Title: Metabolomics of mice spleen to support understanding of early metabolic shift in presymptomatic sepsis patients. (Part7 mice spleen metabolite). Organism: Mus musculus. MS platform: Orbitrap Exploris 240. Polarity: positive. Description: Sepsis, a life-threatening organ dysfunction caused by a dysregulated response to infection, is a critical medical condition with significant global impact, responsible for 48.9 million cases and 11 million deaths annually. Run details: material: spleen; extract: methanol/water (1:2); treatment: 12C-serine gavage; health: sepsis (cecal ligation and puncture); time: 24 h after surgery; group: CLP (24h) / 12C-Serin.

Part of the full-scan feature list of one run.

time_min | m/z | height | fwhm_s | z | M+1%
5.57 | 317.182 | 5.1e5 | 3 | - | -
5.57 | 86.183 | 3.0e5 | 3 | - | -
5.57 | 86.161 | 2.9e5 | 3 | - | -
5.58 | 697.326 | 2.7e6 | 3 | 1 | 36
5.58 | 406.680 | 2.0e6 | 3 | 2 | 45
5.58 | 350.184 | 1.8e6 | 3 | 2 | 33
5.58 | 436.255 | 1.5e6 | 3 | - | -
5.58 | 247.111 | 1.2e6 | 19 | 1 | 11
5.58 | 699.362 | 1.0e6 | 3 | 1 | 42
5.58 | 390.214 | 9.6e5 | 3 | - | -
5.58 | 974.802 | 7.3e5 | 3 | - | -
5.58 | 485.308 | 5.6e5 | 3 | - | -
5.58 | 86.206 | 5.5e5 | 3 | - | -
5.58 | 373.208 | 5.3e5 | 3 | - | -
5.58 | 974.551 | 4.7e5 | 3 | - | -
5.58 | 819.848 | 3.1e5 | 2 | - | -
5.59 | 646.540 | 2.2e6 | 3 | - | -
5.59 | 646.373 | 2.1e6 | 3 | 3 | 66
5.59 | 778.249 | 1.5e6 | 3 | - | -
5.59 | 150.058 | 1.4e6 | 3 | - | -
5.59 | 373.256 | 1.3e6 | 3 | - | -
5.59 | 271.109 | 1.3e6 | 3 | - | -
5.59 | 646.206 | 1.1e6 | 3 | 2 | 128
5.59 | 786.230 | 1.1e6 | 3 | 1 | 20
5.59 | 545.810 | 1.0e6 | 3 | 2 | 62
5.59 | 86.184 | 9.2e5 | 3 | - | -
5.59 | 786.630 | 8.9e5 | 3 | - | -
5.59 | 86.162 | 8.8e5 | 3 | - | -
5.59 | 452.740 | 8.5e5 | 3 | 2 | 37
5.59 | 778.651 | 8.2e5 | 4 | - | -
5.59 | 780.042 | 8.0e5 | 3 | - | -
5.59 | 819.446 | 8.0e5 | 3 | - | -
5.59 | 819.245 | 6.5e5 | 3 | - | -
5.59 | 786.831 | 6.5e5 | 3 | - | -
5.59 | 972.812 | 5.9e5 | 3 | - | -
5.59 | 778.049 | 5.9e5 | 3 | 1 | 50
5.59 | 778.850 | 5.4e5 | 3 | - | -
5.59 | 819.045 | 5.3e5 | 3 | - | -
5.59 | 819.646 | 5.2e5 | 3 | - | -
5.59 | 72.081 | 5.1e5 | 4 | - | -
5.59 | 779.642 | 4.9e5 | 4 | 1 | 57
5.59 | 972.559 | 4.8e5 | 3 | 2 | 88
5.59 | 639.383 | 4.3e5 | 3 | - | -
5.59 | 361.209 | 4.2e5 | 3 | - | -
5.59 | 393.250 | 4.0e5 | 3 | - | -
5.59 | 364.209 | 3.9e5 | 3 | - | -
5.59 | 974.300 | 3.7e5 | 3 | - | -
5.59 | 86.139 | 3.7e5 | 3 | - | -
5.59 | 86.228 | 3.6e5 | 3 | - | -
5.59 | 107.702 | 2.9e5 | 3 | - | -
5.60 | 509.306 | 2.6e6 | 3 | 1 | 28
5.60 | 778.450 | 1.2e6 | 3 | - | -
5.60 | 424.230 | 1.1e6 | 3 | 2 | 45
5.60 | 786.430 | 1.0e6 | 3 | - | -
5.60 | 779.843 | 9.7e5 | 3 | - | -
5.60 | 646.874 | 8.6e5 | 4 | - | -
5.60 | 393.733 | 8.5e5 | 3 | 2 | 52
5.60 | 780.243 | 7.9e5 | 3 | - | -
5.60 | 473.308 | 6.0e5 | 6 | - | -
5.60 | 562.315 | 5.2e5 | 3 | 2 | 69
5.60 | 320.195 | 5.1e5 | 4 | - | -
5.60 | 417.246 | 5.0e5 | 2 | - | -
5.60 | 304.150 | 4.6e5 | 3 | - | -
5.60 | 780.444 | 4.6e5 | 3 | - | -
5.60 | 787.031 | 4.2e5 | 3 | - | -
5.60 | 730.836 | 3.9e5 | 3 | - | -
5.60 | 655.527 | 3.8e5 | 3 | - | -
5.60 | 542.330 | 3.4e5 | 3 | - | -
5.60 | 731.036 | 3.4e5 | 3 | - | -
5.60 | 730.634 | 3.1e5 | 4 | - | -
5.60 | 913.293 | 2.9e5 | 3 | - | -
5.62 | 213.160 | 1.6e6 | 3 | - | -
5.62 | 310.174 | 1.0e6 | 3 | - | -
5.62 | 749.183 | 6.3e5 | 3 | 2 | 61
5.63 | 801.051 | 2.6e6 | 4 | 1 | 12
5.63 | 801.251 | 2.6e6 | 4 | - | -
5.63 | 801.452 | 2.2e6 | 4 | - | -
5.63 | 801.653 | 1.4e6 | 4 | - | -
5.63 | 406.201 | 1.2e6 | 3 | - | -
5.63 | 670.885 | 1.0e6 | 4 | 2 | 104
5.63 | 800.851 | 1.0e6 | 4 | - | -
5.63 | 801.853 | 8.5e5 | 3 | - | -
5.63 | 804.055 | 6.1e5 | 3 | - | -
5.63 | 282.142 | 5.4e5 | 3 | - | -
5.63 | 630.010 | 5.2e5 | 3 | 3 | 118
5.63 | 242.150 | 4.9e5 | 3 | - | -
5.63 | 667.711 | 4.3e5 | 3 | 3 | 74
5.63 | 803.854 | 4.2e5 | 3 | - | -
5.63 | 518.031 | 3.9e5 | 3 | - | -
5.63 | 667.877 | 3.9e5 | 3 | 3 | 76
5.63 | 86.096 | 3.7e5 | 8 | - | -
5.63 | 804.254 | 3.6e5 | 5 | - | -
5.63 | 382.163 | 3.4e5 | 3 | - | -
5.63 | 748.932 | 3.4e5 | 3 | 2 | 130
5.64 | 496.256 | 2.7e6 | 3 | 2 | 48
5.64 | 283.129 | 1.8e6 | 3 | 1 | 17
5.64 | 485.359 | 1.7e6 | 3 | 1 | 30
5.64 | 671.135 | 1.4e6 | 3 | - | -
5.64 | 384.685 | 1.2e6 | 3 | 2 | 32
5.64 | 290.171 | 1.1e6 | 3 | - | -
